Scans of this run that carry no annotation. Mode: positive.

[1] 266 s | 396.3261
strong (>30%): 396.3262
weak (<5%): 115.0728 133.1008 135.1186 137.1000 179.0504 181.0987 195.1270 246.1528 279.1528 279.2277 291.7020 295.1349 298.0236 307.2013 336.1706 338.1356 342.1800 351.1380 353.1221 380.2998 394.3045

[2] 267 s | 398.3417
strong (>30%): 398.3418
medium (5-30%): 396.3257

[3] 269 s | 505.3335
strong (>30%): 505.3404
medium (5-30%): 130.0496 147.0730 163.1466 503.3193
weak (<5%): 102.0686 124.0695 133.1063 146.0650 155.0991 179.1343 188.0793 188.1044 212.0913 249.1891 273.2262 283.1152 297.2332 311.1550 325.2296 460.0969 503.2040

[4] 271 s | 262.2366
strong (>30%): 262.2389
medium (5-30%): 118.0811 170.0623 214.2162 215.2188 248.1167
weak (<5%): 88.0771 122.0786 133.0609 200.1971 227.1392 236.0563

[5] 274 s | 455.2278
strong (>30%): 455.2261
medium (5-30%): 95.0852 105.0702 163.1107 163.1474 175.1283 185.1302 190.0897 215.1110 227.1303 264.1216 289.1412 335.1845 338.9975 393.2148 395.2042 411.2084 415.1585 421.2358 431.1689 434.1888 453.2450

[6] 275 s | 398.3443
strong (>30%): 398.3420
medium (5-30%): 396.3257

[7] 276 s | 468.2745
strong (>30%): 468.2730
medium (5-30%): 86.0948 126.0208 133.0615 133.1022 139.0742 142.1196 165.0706 175.1151 197.1566 202.1675 254.1514 312.0116 319.1237 330.2703 407.3369 420.8903 431.7220 462.1770 465.2055 465.3272 466.3047

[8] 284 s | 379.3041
strong (>30%): 121.0995 161.1329 179.1416 185.0244 261.1377 321.1647 361.1821 361.2860
medium (5-30%): 119.0866 134.8484 139.1069 201.1339 222.9705 243.2485 245.1947 247.2169 296.0843 297.1490 300.1884 373.1715 377.1701 377.1940

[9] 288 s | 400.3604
strong (>30%): 398.3416 400.3574
weak (<5%): 98.9848 100.0550 102.0918 155.0058 167.1129 180.0119 213.1144 226.2189 270.0236 286.9992 313.1889 337.1716 344.1361 353.2042 364.2693 377.0061 381.3321 383.2920 398.2367 398.2838

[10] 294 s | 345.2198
strong (>30%): 343.2078 345.2169
medium (5-30%): 135.1190 146.0568 163.0576 170.0615 184.0813 185.0742 191.0400 285.2100 286.2001 343.1295 343.3263
weak (<5%): 158.0593 172.0700 185.1320 202.0843 219.1467 245.9004 287.1985 293.2013 299.2037

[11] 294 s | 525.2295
strong (>30%): 525.2332
medium (5-30%): 95.0831 133.1025 145.1008 147.1147 203.1436 226.8800 227.1534 231.1106 265.1754 287.1172 323.1773 351.7039 384.2094 405.1874 424.1421 457.3512 461.7399 463.1996 465.2103 466.2120 522.3137

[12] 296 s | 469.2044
strong (>30%): 467.2252 469.2075
medium (5-30%): 105.0707 119.0868 145.1038 147.1176 187.1458 215.1798 287.1603 347.1850 407.2033 409.1822 410.1935 465.2610
weak (<5%): 85.1045 143.0321 211.1420 234.9714 309.1316 349.1611 426.6905 452.3068

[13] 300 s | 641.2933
strong (>30%): 343.1341
medium (5-30%): 105.0711 135.1175 199.1304 201.1178 224.0666 277.2265 327.2158 339.1611 341.1118 344.1311 361.1397 396.1264 417.2285 557.5884 561.4164 566.3131 619.0048 637.8931 641.3024
weak (<5%): 510.3265 513.6093

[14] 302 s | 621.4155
strong (>30%): 540.0081 621.4199
medium (5-30%): 212.9144 243.9383 245.9360 246.9197 247.9316 269.9348 287.9482 289.9437 311.9453 329.9547 331.9547 351.9602 373.9655 393.9719 413.9785 415.9697 455.9904 475.9956 477.9830 558.0178

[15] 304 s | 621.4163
strong (>30%): 540.0036 621.4182
medium (5-30%): 212.9178 243.9401 245.9374 246.9203 247.9310 267.9398 269.9370 285.9508 287.9476 289.9424 329.9574 331.9520 349.9639 351.9593 393.9713 413.9713 455.9847 475.9931 477.9905 558.0204

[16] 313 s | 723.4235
strong (>30%): 411.2516
medium (5-30%): 412.2525 413.2643
weak (<5%): 133.0901 355.2660 373.2688 389.2786 405.1668 414.2655 423.1681 429.2612

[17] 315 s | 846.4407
strong (>30%): 135.0783 415.2071 432.2410 437.1939 753.5131
medium (5-30%): 117.0674 119.0838 134.0872 159.0975 169.0975 180.9927 182.1090 199.1239 281.1438 335.2552 393.3452 416.2151 433.2299 457.3338 537.3898 747.4456 784.8621

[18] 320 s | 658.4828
strong (>30%): 117.0902 175.1318 233.1739
medium (5-30%): 89.0599 97.0627 101.1002 118.0940 215.1062 243.1571 287.1767 291.2123 309.2259 317.0843 331.1718 331.9078 349.1819 349.2603 367.2639 399.2418 655.3347 656.3360 658.4854

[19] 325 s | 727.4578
strong (>30%): 415.2796
medium (5-30%): 413.2700 416.2826 433.2926 434.2932 665.3254 724.3147 725.3320
weak (<5%): 357.1376 357.2758 357.3048 393.2031 410.3209 414.2617 417.2905 456.3065 605.3070 664.3049 692.2567 708.8208 725.4116 725.4662

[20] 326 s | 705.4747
strong (>30%): 355.2621 357.2785 358.2855 373.2739
medium (5-30%): 227.1781 337.2521 338.2544 356.2663 374.2743 375.2860
weak (<5%): 135.1168 147.1172 161.1342 163.1458 201.1642 215.1835 225.1705 275.2007 319.2433 339.2711 359.2863 376.2949

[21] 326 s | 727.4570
strong (>30%): 413.2688 414.2720 415.2800
medium (5-30%): 159.1172 225.1648 226.1649 285.1837 371.1633 374.2781 411.3329 416.2851 433.3057 605.2950 667.2974 724.3265 725.3318
weak (<5%): 235.1043 333.3614 371.2655 410.3232 546.2703 665.3253

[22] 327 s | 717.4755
strong (>30%): 337.2519 355.2632 356.2656 357.2799 373.2735
medium (5-30%): 159.1195 247.1735 358.2785 374.2749 375.2804
weak (<5%): 131.0860 145.0984 163.1495 175.1517 227.1533 227.1769 229.1585 259.1662 267.2152 319.2440 338.2525 408.3072

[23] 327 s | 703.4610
strong (>30%): 337.2506 355.2621 356.2676 357.2782 373.2726
medium (5-30%): 89.0613 135.1140 143.0919 155.0834 159.1199 161.1344 173.1331 183.1160 225.1621 229.1556 247.1664 319.2397 338.2556 358.2814 371.1590 374.2747 525.2719

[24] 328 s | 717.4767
strong (>30%): 355.2638 373.2710
medium (5-30%): 171.1151 201.1633 203.1829 211.1524 213.1648 215.1769 225.1663 231.1822 245.1549 337.2522 338.2523 349.1779 356.2654 357.2752 358.2845 371.1656 374.2749 375.2808 408.3105 657.2898

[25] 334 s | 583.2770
strong (>30%): 581.2917 583.2695
medium (5-30%): 119.0839 133.0871 147.1169 159.1319 171.1196 199.1210 201.1628 219.1716 265.1658 341.2023 401.2311 403.2058 403.2326 461.2514 463.2223 463.2521 521.2659 522.2687 523.2520 524.2546

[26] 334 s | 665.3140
strong (>30%): 665.3192
medium (5-30%): 86.0967 89.0569 109.0998 123.1017 131.0649 168.1095 255.1021 335.1651 353.1951 367.1970 369.3163 377.2454 441.2609 456.7623 486.2552 514.1406 571.3376 605.4902 606.2964 608.3105 657.3571

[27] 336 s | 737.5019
strong (>30%): 737.5046
weak (<5%): 103.0644 117.0932 167.0840 181.1133 228.1336 256.1839 257.2445 297.1831 336.8744 357.2136 371.1580 469.8404 531.3818 559.3132 571.2639 597.3093 658.3285 684.4191 703.4151 734.5616 735.3068

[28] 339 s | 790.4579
strong (>30%): 693.4773 694.4788
medium (5-30%): 695.4844
weak (<5%): 431.2504 675.4632 689.5388

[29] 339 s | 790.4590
strong (>30%): 693.4775 694.4803
medium (5-30%): 695.4899 715.5165
weak (<5%): 199.1660 689.5248 690.5301 731.3508

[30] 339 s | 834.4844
strong (>30%): 737.5022 738.5035
medium (5-30%): 739.5097
weak (<5%): 89.0602 133.0833 719.5012 733.5500 738.4200 740.5132 753.4698 759.5380

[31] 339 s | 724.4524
strong (>30%): 644.4971 645.5016 649.4521 724.4525
medium (5-30%): 133.0845 177.1134 385.1833 650.4661
weak (<5%): 85.0985 87.0448 89.0575 97.1005 169.1898 177.1481 184.1187 200.1714 371.1647 496.8295 551.3187 573.3396 647.5129 665.3146

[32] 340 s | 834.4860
strong (>30%): 737.5025 738.5073
medium (5-30%): 739.5043
weak (<5%): 87.0441 89.0584 133.0849 199.1696 733.5483 740.5115 759.5457

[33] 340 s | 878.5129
strong (>30%): 781.5286 782.5336
medium (5-30%): 777.5797 783.5365
weak (<5%): 133.0876 763.5237 778.5828 781.4225 784.5504 797.5157 803.5819

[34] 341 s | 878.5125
strong (>30%): 781.5282 782.5353
medium (5-30%): 777.5726 783.5322
weak (<5%): 89.0587 133.0860 177.1130 763.5186 781.4094 782.4410 798.5211 803.5773 861.4804

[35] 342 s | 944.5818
strong (>30%): 864.6265 865.6293 869.5834
medium (5-30%): 89.0600 133.0840 177.1130 213.2189 221.1359 257.2521 639.4775 847.5864 864.5210 866.6298 869.5136 870.5844
weak (<5%): 117.0866 161.1203 265.1889 328.2679 343.0258 864.7218 941.4283

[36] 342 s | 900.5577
strong (>30%): 820.5992 821.6046 825.5527
medium (5-30%): 89.0582 133.0842 177.1122 257.2502 822.6071 826.5600 839.3863 897.4129
weak (<5%): 117.0896 178.1171 188.1045 221.1366 229.0576 301.2700 383.2260 779.3484 823.5995 826.4875 898.4103

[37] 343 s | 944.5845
strong (>30%): 864.6270 869.5853 870.5881
medium (5-30%): 89.0582 117.0875 131.0672 133.0870 177.1126 309.1815 848.6015 865.5267 865.6279 866.6353 941.4484
weak (<5%): 75.0440 134.0904 135.1139 169.1914 322.0736 707.3100 766.4097 866.4207

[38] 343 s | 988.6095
strong (>30%): 133.0848 908.6525 909.6531 913.6116
medium (5-30%): 89.0564 117.0888 118.8751 171.1142 177.1134 187.1184 221.1387 223.1597 257.2532 436.2613 644.2719 647.3527 749.1215 891.6318 910.6599 914.6194 915.6462 985.4544

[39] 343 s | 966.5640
strong (>30%): 869.5815 870.5840
medium (5-30%): 865.6320 871.5824 885.5482 891.6273
weak (<5%): 133.0858 135.1164 177.1130 550.2838 619.3168 869.4835 870.4920 949.5198

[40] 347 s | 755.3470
strong (>30%): 752.3929 753.3781 755.3513
medium (5-30%): 89.0580 133.0830 177.1096 513.2745 514.2888 534.8445 575.2913 631.4337 633.3206 634.3307 671.4972 672.5031 693.3495 694.3480 695.3328 696.3252 707.9670 710.4525 751.3867

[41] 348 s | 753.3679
strong (>30%): 751.3831 753.3724
medium (5-30%): 89.0607 159.1170 171.1178 197.1305 239.1479 253.1940 313.2118 314.2175 513.2834 515.2667 573.3055 576.2915 631.4373 633.3273 671.4965 672.4945 673.3454 693.3411 695.3297 696.3226

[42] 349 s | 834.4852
strong (>30%): 737.5020 738.5056
medium (5-30%): 739.5118
weak (<5%): 117.0710 124.1318 133.0829 145.0995 157.0838 171.1167 449.2368 597.3069 659.3332 717.3509 719.4948 733.5662 734.5543 740.5281 759.5439 777.3731 817.4728 831.5536

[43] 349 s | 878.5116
strong (>30%): 781.5254 782.5300
medium (5-30%): 783.5400
weak (<5%): 89.0627 131.0860 133.1008 177.1127 183.1138 213.2223 233.8934 277.1006 395.2662 398.1576 454.3084 700.3487 761.4189 763.5195 777.5761 778.5847 784.5374 803.5637 878.5161

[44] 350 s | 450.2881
strong (>30%): 313.2755
medium (5-30%): 177.1119 194.0512 216.0652 239.2376 282.2766 326.2201 326.2684 327.2711 391.2040 393.2405 402.2578 436.2838
weak (<5%): 88.0387 189.1669 199.1253 213.9750 233.2273 279.1025 391.2791 391.3426 402.7700

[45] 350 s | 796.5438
strong (>30%): 454.2932 796.5491
medium (5-30%): 89.0611 133.0863 165.0909 173.0222 208.1293 257.2469 313.2753 455.2914 456.3072 675.4748 676.4768 693.4713 695.4712 696.4635 715.5169 793.4941 793.9889 794.5782
weak (<5%): 212.1327 605.3523

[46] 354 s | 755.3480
strong (>30%): 753.4984 755.3474
medium (5-30%): 253.1949 635.3005 693.3481 695.3279 696.3329 751.3882 752.3893 753.3765
weak (<5%): 133.0855 171.1163 254.1981 327.2153 513.2786 515.2560 573.3091 575.2986 631.4404 632.4373 634.3208 694.3531

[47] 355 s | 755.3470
strong (>30%): 753.4978 755.3487
medium (5-30%): 253.1966 254.1970 635.3022 693.3459 695.3199 696.3329 751.3904 752.3899 753.3790
weak (<5%): 89.0584 95.0856 313.2168 513.2852 515.2607 575.2808 631.4599 672.5046 694.3475 697.3261 752.3179

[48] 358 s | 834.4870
strong (>30%): 737.5020
medium (5-30%): 738.5040 739.5114
weak (<5%): 733.5538 740.5100

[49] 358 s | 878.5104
strong (>30%): 781.5303 782.5322
medium (5-30%): 783.5341
weak (<5%): 763.5096 776.5735 777.5685 782.4255 803.5961

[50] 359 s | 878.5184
strong (>30%): 781.5287 782.5333
medium (5-30%): 783.5391
weak (<5%): 763.5157 777.5726 778.5806 803.5803 874.5191

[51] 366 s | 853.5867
strong (>30%): 853.5897
weak (<5%): 117.0882 133.0818 178.1206 183.0815 199.1508 221.1449 237.1658 283.1800 481.3113 500.1794 525.2650 555.3231 793.3994 795.4033 849.5446 849.6296 850.0380 850.5240 850.6323 851.5125 851.5726

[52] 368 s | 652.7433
strong (>30%): 89.0585 121.0614 124.0804 133.0865 177.1103 311.2013 407.1983 645.4171 650.7490 651.0894 652.7385
medium (5-30%): 87.0428 102.0666 166.0875 188.1043 221.1386 232.1304 247.2071 265.1613 291.2304 451.2319 645.0784

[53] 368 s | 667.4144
strong (>30%): 85.1004 89.0586 133.0852 177.1102 589.4268 665.4257 665.7601 667.4086
medium (5-30%): 121.0670 124.0820 144.0756 188.1026 232.1264 243.1551 247.2038 291.2302 355.2333 407.2028 590.4363 660.0783 661.3963 661.7273

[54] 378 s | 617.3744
strong (>30%): 227.2005 614.8939 617.3719
medium (5-30%): 89.0592 121.0639 133.0851 177.1116 221.1374 228.2048 247.2052 291.2303 597.4204 606.3787 614.4460 615.3945 615.4506
weak (<5%): 85.1001 199.1268 243.1526 540.0062 606.8809 607.3847

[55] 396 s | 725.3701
strong (>30%): 725.3744
medium (5-30%): 485.2866 545.3101 605.3322 665.3502 666.3519 723.3928
weak (<5%): 133.0885 135.1164 173.1340 213.1628 253.2135 283.2407 284.2400 365.2469 425.2687 486.2923 543.3255 603.3470 663.3774 664.3627 722.3978

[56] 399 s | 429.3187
strong (>30%): 429.3190
medium (5-30%): 165.0917 356.2473 427.3454
weak (<5%): 85.0985 89.0636 109.1003 148.9767 163.0769 166.0945 167.1020 175.1480 177.1671 190.1053 192.0831 205.1187 323.2038 324.2039 341.2348 357.2520 411.3043 427.1316

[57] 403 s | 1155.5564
strong (>30%): 1153.5822 1155.5608
medium (5-30%): 223.1478 473.3414 615.3660 735.4185 795.4293 853.4702 915.4838 916.4736 973.5031 975.5081 976.5005 1033.5176 1035.5300 1036.5311 1093.5547 1094.5509 1095.5428 1096.5554 1151.6096 1152.6248

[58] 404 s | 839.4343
strong (>30%): 837.4598 839.4407
medium (5-30%): 539.3403 599.3558 659.3784 719.3975 777.4374 779.4280 780.4175 835.4299 836.4391
weak (<5%): 133.0875 135.1165 145.0938 291.2344 537.3561 540.3363 657.3922 717.4452 720.3933 836.5539 837.3178

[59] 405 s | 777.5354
strong (>30%): 777.5342
medium (5-30%): 89.0597 133.0852 177.1111 291.2299 775.4337 775.5001
weak (<5%): 131.0744 147.0770 233.1799 274.2261 357.2838 378.2845 393.7388 407.9315 480.7481 578.8706 613.3431 619.8873 736.4722 773.9979 775.0312

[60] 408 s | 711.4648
strong (>30%): 711.4641
medium (5-30%): 89.0588 133.0878 144.0767 273.2316 331.1599 707.4808 708.3915 708.4271 708.4832 708.9558 709.4188 709.4702
weak (<5%): 175.1617 221.1381 227.9608 229.2026 242.2855 359.2208 588.3647 652.3622 707.7301

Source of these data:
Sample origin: Homo sapiens
Mass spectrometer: maXis impact HD
Sample: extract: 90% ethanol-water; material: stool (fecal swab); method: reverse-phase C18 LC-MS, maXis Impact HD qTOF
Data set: American Gut Phase 1 - Metabolomics
Tags: human, stool, fecal, metabolome
